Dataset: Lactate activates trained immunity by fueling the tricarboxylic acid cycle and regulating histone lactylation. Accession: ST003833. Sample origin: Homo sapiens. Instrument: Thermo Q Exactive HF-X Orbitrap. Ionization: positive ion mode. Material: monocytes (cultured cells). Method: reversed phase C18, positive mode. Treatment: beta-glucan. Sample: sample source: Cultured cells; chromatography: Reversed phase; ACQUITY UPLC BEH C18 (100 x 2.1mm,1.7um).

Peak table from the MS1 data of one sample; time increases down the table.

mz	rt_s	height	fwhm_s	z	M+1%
1024.7727	408	6.5e3	4	-	-
950.1632	409	8.3e3	4	-	-
918.4642	409	6.2e3	4	3	113
817.7062	409	7.2e3	8	-	-
983.4850	410	1.7e4	3	2	95
1044.1573	410	1.2e4	4	-	-
1043.1552	410	8.5e3	4	3	219
689.3512	410	7.6e3	8	-	-
817.4553	410	7.0e3	3	-	-
761.0705	410	2.9e4	4	3	140
766.5359	410	7.4e3	9	-	-
792.3856	410	6.3e3	6	3	78
1044.4914	410	6.3e3	4	-	-
663.3769	410	4.0e4	4	2	77
798.7138	410	2.8e4	4	3	124
994.9555	410	1.5e4	2	-	-
997.5177	410	7.6e3	5	2	64
732.8740	410	7.1e3	5	2	110
931.4936	410	6.6e3	12	-	-
745.3952	410	6.2e3	9	-	-
817.9568	411	6.6e3	6	-	-
740.8592	411	1.4e4	4	2	74
735.8825	411	1.1e4	4	2	88
740.3571	411	9.4e3	4	-	-
766.5348	411	6.5e3	2	-	-
724.8912	412	6.0e4	4	2	75
741.8606	412	8.4e3	4	2	62
779.9211	412	7.6e3	4	-	-
790.7251	412	6.9e3	4	3	125
774.3770	412	9.8e3	5	3	92
745.1446	412	7.4e3	7	-	-
954.0994	412	2.1e4	17	-	-
794.9165	412	1.5e4	14	-	-
954.4997	412	1.1e4	2	-	-
810.1138	412	8.8e3	5	3	156
786.6552	413	1.7e4	7	2	61
786.4044	413	1.0e4	7	2	139
759.7061	413	9.0e3	7	3	100
956.7904	413	8.9e3	3	3	148
812.6092	413	6.5e3	31	-	-
797.4259	413	1.1e4	3	2	96
689.0471	413	7.8e3	4	-	-
688.9702	413	6.2e3	2	-	-
795.4176	414	1.3e4	14	-	-
746.7182	414	1.3e4	4	-	-
1040.5284	414	8.2e3	4	-	-
939.7390	415	7.2e3	2	-	-
845.9654	415	6.2e3	7	-	-
953.6983	416	1.9e4	15	1	36
814.5104	416	1.1e4	8	-	-
794.7492	416	8.8e3	7	-	-
953.8987	416	2.9e4	15	-	-
789.5252	416	1.2e4	68	-	-
995.0672	416	1.2e4	7	-	-
888.9832	416	7.3e3	6	2	155
995.4013	416	6.8e3	3	-	-
1027.5825	416	6.3e3	6	-	-
889.2335	416	1.1e4	8	2	87
795.0836	417	1.7e4	13	-	-
850.4367	417	1.0e4	3	3	172
769.1494	417	6.8e3	12	-	-
652.3470	417	1.1e4	4	-	-
705.1372	417	6.7e3	4	-	-
994.0254	418	6.8e3	7	-	-
670.3564	419	6.6e3	8	-	-
746.4679	419	1.9e4	2	-	-
846.2658	419	7.2e3	3	-	-
658.3002	420	3.1e4	6	1	32
663.1300	420	7.3e3	4	-	-
741.7558	420	1.9e4	6	-	-
954.2997	420	1.8e4	14	-	-
795.2506	420	1.4e4	15	-	-
644.3204	420	6.4e3	4	-	-
846.0646	420	6.2e3	11	-	-
819.4157	420	3.2e4	4	2	86
738.0314	421	3.1e4	8	3	101
926.4420	421	2.8e4	7	2	103
741.1542	421	1.2e4	6	-	-
770.4420	421	9.6e3	4	2	118
733.3594	421	7.3e3	7	3	168
940.0725	421	6.6e3	12	-	-
741.5552	422	2.2e4	6	-	-
969.9921	422	1.4e4	4	2	114
862.0610	422	1.4e4	9	-	-
705.1782	422	6.9e3	3	-	-
926.1913	422	1.9e4	7	1	89
741.3551	422	1.7e4	8	-	-
862.4623	422	1.3e4	9	-	-
878.4369	422	6.7e3	2	-	-
895.2563	422	6.3e3	5	-	-
926.6927	422	3.5e4	6	-	-
739.0338	422	1.2e4	7	-	-
654.3613	422	8.9e3	9	1	64
862.7356	422	8.2e3	5	-	-
742.1568	423	7.5e3	5	-	-
741.9566	423	1.2e4	7	-	-
953.4982	423	9.0e3	5	-	-
861.8609	423	7.0e3	12	-	-
727.3560	424	1.7e5	6	3	118
894.4746	424	1.6e4	9	-	-
